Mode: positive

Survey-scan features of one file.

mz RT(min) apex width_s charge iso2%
111.988 5.55 1.9e1 3 - -
429.159 5.55 1.8e1 4 - -
835.271 5.56 6.7e1 3 - -
492.105 5.56 1.3e1 4 - -
102.093 5.56 1.2e1 3 - -
317.260 5.56 2.9e1 4 - -
115.969 5.57 2.1e1 7 - -
111.982 5.57 1.9e1 6 - -
725.258 5.58 9.1e0 3 - -
759.313 5.58 6.1e0 4 - -
112.965 5.60 1.2e1 6 - -
493.146 5.61 7.6e1 10 - -
111.022 5.61 6.3e1 24 - -
751.177 5.63 8.2e0 4 - -
599.323 5.65 6.7e1 3 - -
766.288 5.65 3.2e1 4 - -
102.093 5.67 8.1e0 4 - -
110.025 5.67 1.7e1 2 - -
772.253 5.72 7.4e1 7 - -
711.181 5.72 5.6e1 4 - -
773.270 5.72 8.6e1 3 - -
114.081 5.72 1.5e1 5 - -
130.972 5.74 7.1e1 16 - -
213.156 5.75 1.0e2 4 - -
128.956 5.75 6.3e1 12 - -
100.513 5.76 1.5e1 5 - -
890.334 5.76 1.5e1 5 - -
182.988 5.76 1.2e1 3 - -
139.972 5.76 1.2e1 4 - -
186.963 5.77 3.7e1 3 - -
115.967 5.78 2.1e1 7 - -
873.737 5.78 1.5e1 3 - -
114.972 5.78 1.2e1 3 - -
141.966 5.79 5.0e1 7 - -
666.239 5.79 2.4e1 3 - -
171.999 5.79 1.5e1 3 - -
156.976 5.79 1.1e1 5 - -
1125.311 5.80 1.7e1 4 - -
112.012 5.81 3.1e1 5 - -
1133.995 5.82 9.1e0 3 - -
